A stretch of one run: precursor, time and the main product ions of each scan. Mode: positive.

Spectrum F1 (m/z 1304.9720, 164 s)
681.9536 = 2 / 683.9527 = 18 / 684.9527 = 3 / 685.9514 = 7 / 701.9617 = 100 / 702.9664 = 15 / 703.9588 = 47 / 704.9602 = 5 / 711.9570 = 21 / 712.9545 = 3 / 713.9562 = 7 / 1304.9746 = 20

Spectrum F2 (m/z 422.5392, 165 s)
98.9746 = 7 / 131.0015 = 100 / 149.0120 = 49 / 150.0153 = 7 / 167.0254 = 11 / 292.9232 = 7 / 393.9753 = 7 / 395.9654 = 8

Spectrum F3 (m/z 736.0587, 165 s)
112.9920 = 2 / 115.0361 = 18 / 131.0016 = 17 / 149.0101 = 6 / 167.0219 = 5 / 377.0140 = 9 / 386.0205 = 3 / 602.0302 = 3 / 622.0306 = 40 / 623.0356 = 7 / 644.0103 = 100 / 645.0104 = 17

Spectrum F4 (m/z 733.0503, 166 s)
115.0367 = 13 / 131.0019 = 14 / 149.0117 = 10 / 377.0193 = 15 / 582.0201 = 3 / 602.0131 = 5 / 622.0271 = 38 / 623.0304 = 6 / 624.0292 = 2 / 644.0084 = 100 / 645.0126 = 15

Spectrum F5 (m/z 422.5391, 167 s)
98.9751 = 15 / 112.9915 = 15 / 131.0013 = 100 / 149.0126 = 41

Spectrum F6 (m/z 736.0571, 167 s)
112.9916 = 3 / 115.0364 = 15 / 131.0012 = 14 / 149.0112 = 9 / 223.0496 = 2 / 377.0162 = 9 / 386.0208 = 3 / 602.0214 = 7 / 603.0240 = 3 / 622.0308 = 45 / 623.0317 = 6 / 624.0352 = 3 / 644.0102 = 100 / 645.0095 = 26 / 646.0099 = 3

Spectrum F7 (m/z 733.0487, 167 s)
115.0365 = 9 / 131.0010 = 13 / 149.0133 = 7 / 167.0244 = 4 / 377.0139 = 8 / 602.0191 = 4 / 622.0276 = 27 / 623.0282 = 5 / 624.0374 = 2 / 644.0101 = 100 / 645.0117 = 11

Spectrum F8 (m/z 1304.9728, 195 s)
681.9539 = 3 / 683.9512 = 25 / 684.9577 = 2 / 685.9485 = 7 / 701.9617 = 100 / 702.9655 = 16 / 703.9594 = 54 / 704.9614 = 7 / 711.9581 = 25 / 712.9587 = 3 / 713.9552 = 9 / 1304.9719 = 20

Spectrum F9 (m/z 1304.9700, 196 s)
681.9587 = 5 / 683.9526 = 22 / 684.9626 = 3 / 685.9486 = 12 / 701.9614 = 100 / 702.9649 = 12 / 703.9586 = 41 / 704.9634 = 7 / 711.9540 = 13 / 712.9714 = 3 / 713.9554 = 9 / 1304.9709 = 23

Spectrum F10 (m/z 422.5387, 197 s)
98.9768 = 12 / 112.9904 = 13 / 131.0013 = 100 / 132.0037 = 8 / 149.0131 = 39 / 167.0202 = 11 / 187.0341 = 6 / 287.0569 = 11 / 288.0577 = 19 / 291.9414 = 6 / 292.9177 = 6 / 415.9772 = 7

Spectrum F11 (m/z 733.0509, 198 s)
115.0367 = 14 / 131.0015 = 18 / 149.0085 = 5 / 167.0184 = 3 / 223.0461 = 3 / 377.0176 = 20 / 602.0276 = 6 / 622.0294 = 43 / 623.0312 = 9 / 644.0098 = 100 / 645.0140 = 12

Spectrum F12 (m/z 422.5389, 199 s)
98.9757 = 19 / 112.9914 = 17 / 116.9869 = 7 / 131.0013 = 100 / 132.0029 = 15 / 149.0115 = 64 / 167.0190 = 10 / 246.8934 = 8 / 288.0583 = 21 / 371.9596 = 10 / 393.9727 = 16 / 395.9728 = 7 / 413.9790 = 8

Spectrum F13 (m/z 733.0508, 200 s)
115.0366 = 11 / 131.0017 = 16 / 149.0132 = 9 / 377.0168 = 10 / 386.0285 = 3 / 602.0292 = 4 / 622.0339 = 29 / 623.0211 = 4 / 644.0092 = 100 / 645.0125 = 9

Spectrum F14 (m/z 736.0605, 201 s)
115.0359 = 7 / 131.0018 = 14 / 149.0106 = 10 / 167.0194 = 2 / 377.0164 = 7 / 602.0201 = 4 / 622.0307 = 31 / 623.0390 = 6 / 644.0099 = 100 / 645.0103 = 15 / 646.0112 = 5

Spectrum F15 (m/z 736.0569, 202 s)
115.0360 = 10 / 131.0009 = 20 / 149.0121 = 10 / 377.0185 = 11 / 386.0205 = 2 / 540.0085 = 2 / 602.0227 = 4 / 622.0303 = 34 / 623.0300 = 3 / 644.0117 = 100 / 645.0107 = 16 / 646.0234 = 6

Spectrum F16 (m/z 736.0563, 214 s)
115.0357 = 8 / 131.0029 = 11 / 149.0127 = 6 / 377.0168 = 11 / 602.0248 = 5 / 622.0309 = 32 / 644.0092 = 100 / 645.0127 = 17

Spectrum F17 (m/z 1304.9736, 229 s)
644.0054 = 3 / 683.9512 = 30 / 684.9600 = 3 / 685.9424 = 6 / 701.9604 = 100 / 702.9653 = 11 / 703.9604 = 47 / 704.9632 = 6 / 711.9539 = 19 / 712.9545 = 2 / 713.9580 = 5 / 1304.9736 = 18

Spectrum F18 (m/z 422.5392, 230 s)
82.9791 = 6 / 98.9755 = 7 / 112.9908 = 15 / 131.0011 = 100 / 149.0128 = 41 / 150.0142 = 6 / 167.0254 = 7 / 247.9327 = 7 / 331.9625 = 8 / 336.9518 = 7 / 351.9630 = 11 / 393.9711 = 10 / 415.9743 = 6

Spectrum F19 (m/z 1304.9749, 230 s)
602.0096 = 2 / 681.9564 = 3 / 683.9508 = 30 / 684.9454 = 4 / 685.9529 = 8 / 686.9455 = 3 / 701.9606 = 100 / 702.9620 = 20 / 703.9573 = 52 / 704.9631 = 9 / 705.9577 = 3 / 711.9547 = 28 / 712.9589 = 6 / 713.9565 = 8 / 1304.9678 = 30

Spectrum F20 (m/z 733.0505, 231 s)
112.9908 = 3 / 115.0375 = 8 / 131.0015 = 18 / 149.0116 = 9 / 167.0209 = 3 / 377.0163 = 14 / 386.0173 = 5 / 602.0237 = 5 / 622.0266 = 51 / 623.0308 = 9 / 643.9409 = 4 / 644.0103 = 100 / 645.0184 = 16

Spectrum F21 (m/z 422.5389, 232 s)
98.9752 = 32 / 100.9928 = 8 / 112.9925 = 23 / 131.0005 = 100 / 149.0126 = 87 / 167.0250 = 11 / 317.9969 = 8 / 331.9472 = 10 / 351.9635 = 10 / 393.9776 = 18 / 413.9599 = 8 / 415.9693 = 9

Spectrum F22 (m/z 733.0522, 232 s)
112.9918 = 4 / 115.0348 = 12 / 131.0019 = 29 / 149.0111 = 13 / 377.0156 = 24 / 602.0318 = 4 / 622.0266 = 71 / 623.0205 = 11 / 644.0106 = 100 / 645.0136 = 17 / 697.9975 = 4

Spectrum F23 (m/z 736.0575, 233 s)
100.9916 = 5 / 115.0368 = 11 / 131.0025 = 20 / 149.0123 = 9 / 167.0257 = 5 / 377.0148 = 15 / 602.0228 = 6 / 622.0293 = 59 / 623.0379 = 10 / 644.0093 = 100 / 645.0181 = 14 / 646.0217 = 5

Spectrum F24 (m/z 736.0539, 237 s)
115.0362 = 9 / 131.0018 = 24 / 149.0097 = 10 / 167.0222 = 4 / 223.0491 = 4 / 377.0196 = 13 / 602.0186 = 9 / 622.0325 = 47 / 623.0441 = 8 / 644.0093 = 100 / 645.0114 = 14

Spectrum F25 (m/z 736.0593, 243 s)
112.9917 = 5 / 115.0361 = 6 / 131.0015 = 30 / 149.0154 = 8 / 377.0163 = 10 / 602.0234 = 6 / 622.0312 = 64 / 623.0259 = 6 / 644.0122 = 100 / 645.0094 = 11 / 646.0087 = 4

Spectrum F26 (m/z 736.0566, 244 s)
115.0366 = 19 / 131.0013 = 20 / 132.0046 = 4 / 149.0115 = 16 / 377.0155 = 12 / 386.0224 = 3 / 602.0223 = 7 / 622.0256 = 52 / 623.0312 = 6 / 644.0128 = 100 / 645.0110 = 16 / 646.0075 = 3

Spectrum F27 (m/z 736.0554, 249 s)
115.0366 = 12 / 131.0004 = 23 / 149.0115 = 6 / 167.0224 = 3 / 377.0195 = 16 / 386.0224 = 4 / 622.0292 = 33 / 623.0240 = 7 / 644.0099 = 100 / 645.0134 = 14 / 646.0137 = 3

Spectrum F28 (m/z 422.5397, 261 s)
98.9763 = 10 / 100.9925 = 7 / 112.9906 = 21 / 131.0015 = 100 / 149.0132 = 46 / 151.0122 = 8 / 167.0230 = 10 / 223.0455 = 6 / 296.8167 = 6 / 351.9595 = 6 / 413.9934 = 7 / 415.9731 = 8

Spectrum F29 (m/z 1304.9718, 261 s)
602.0226 = 3 / 644.0051 = 3 / 681.9595 = 3 / 683.9485 = 13 / 684.9525 = 4 / 685.9554 = 5 / 701.8906 = 4 / 701.9621 = 100 / 702.9594 = 12 / 703.9578 = 39 / 704.9652 = 8 / 705.9446 = 2 / 711.9576 = 19 / 713.9603 = 6 / 1304.9827 = 13

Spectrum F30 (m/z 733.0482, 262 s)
115.0370 = 14 / 131.0015 = 20 / 149.0126 = 6 / 167.0168 = 4 / 377.0191 = 10 / 622.0304 = 38 / 623.0311 = 7 / 644.0123 = 100 / 645.0186 = 14

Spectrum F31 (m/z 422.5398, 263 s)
98.9756 = 17 / 112.9909 = 7 / 119.0031 = 12 / 131.0020 = 100 / 134.9955 = 6 / 149.0121 = 32 / 167.0210 = 12 / 245.9307 = 6 / 333.9564 = 6 / 377.0136 = 7 / 393.9770 = 7 / 415.9724 = 7

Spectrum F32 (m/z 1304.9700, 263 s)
602.0038 = 3 / 681.9454 = 3 / 683.9488 = 18 / 684.9471 = 5 / 685.9431 = 11 / 686.9519 = 3 / 701.9609 = 100 / 702.9611 = 17 / 703.9595 = 44 / 704.9576 = 8 / 711.9576 = 18 / 712.9678 = 4 / 713.9588 = 8 / 1304.9777 = 23

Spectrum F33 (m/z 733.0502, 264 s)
115.0364 = 23 / 131.0004 = 24 / 167.0217 = 5 / 223.0539 = 4 / 377.0128 = 7 / 622.0267 = 36 / 623.0311 = 5 / 644.0092 = 100 / 645.0139 = 14

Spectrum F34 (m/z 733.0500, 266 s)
115.0363 = 13 / 131.0009 = 12 / 149.0119 = 9 / 377.0168 = 13 / 602.0240 = 3 / 622.0306 = 41 / 623.0356 = 7 / 644.0095 = 100 / 645.0099 = 14 / 685.9625 = 3

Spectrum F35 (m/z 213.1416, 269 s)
77.0042 = 4 / 84.9579 = 9 / 90.9032 = 6 / 95.0063 = 25 / 96.0088 = 3 / 100.0175 = 4 / 111.0372 = 76 / 112.0400 = 6 / 113.0161 = 39 / 115.0153 = 3 / 125.9873 = 3 / 127.0331 = 29 / 129.0477 = 100 / 130.0507 = 10 / 131.0282 = 11 / 132.0313 = 4 / 145.0426 = 41 / 149.9385 = 5 / 167.0634 = 8 / 177.0849 = 4 / 179.0990 = 12 / 195.0958 = 6 / 195.1315 = 37 / 197.1113 = 10 / 213.1427 = 12

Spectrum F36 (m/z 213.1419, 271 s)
69.0449 = 3 / 84.9609 = 4 / 90.9026 = 4 / 95.0064 = 33 / 111.0375 = 63 / 112.0369 = 4 / 113.0163 = 24 / 127.0322 = 15 / 129.0474 = 100 / 130.0487 = 5 / 131.0264 = 18 / 131.9289 = 4 / 145.0432 = 40 / 146.0393 = 2 / 147.0248 = 3 / 150.0597 = 2 / 175.0673 = 3 / 177.0858 = 3 / 179.0988 = 5 / 195.0935 = 3 / 195.1300 = 10 / 196.1332 = 2 / 197.1110 = 5 / 213.1411 = 13

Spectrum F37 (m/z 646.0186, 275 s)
158.9621 = 5 / 498.8840 = 5 / 622.0340 = 12 / 644.0109 = 100

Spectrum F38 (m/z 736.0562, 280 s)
115.0381 = 9 / 131.0011 = 22 / 149.0138 = 20 / 377.0177 = 15 / 602.0263 = 5 / 622.0262 = 42 / 644.0086 = 100 / 645.0124 = 22

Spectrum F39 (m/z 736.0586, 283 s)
98.9765 = 4 / 115.0360 = 6 / 131.0018 = 13 / 149.0126 = 8 / 377.0170 = 11 / 602.0369 = 4 / 622.0320 = 25 / 623.0288 = 6 / 644.0103 = 100 / 645.0154 = 16 / 646.0134 = 5

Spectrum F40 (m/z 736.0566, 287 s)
115.0364 = 12 / 131.0013 = 16 / 149.0125 = 7 / 377.0162 = 10 / 602.0200 = 5 / 622.0293 = 32 / 623.0390 = 5 / 644.0085 = 100 / 645.0173 = 17 / 645.9996 = 3

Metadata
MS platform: maXis
Sample: a blank or control run
Study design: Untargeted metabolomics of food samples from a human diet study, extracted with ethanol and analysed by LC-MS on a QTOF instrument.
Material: food
Method: C18 RP-UPLC, Bruker maXis Impact QTOF
Extract: ethanol
Title: ONR - Human Diet - QTOF
Accession: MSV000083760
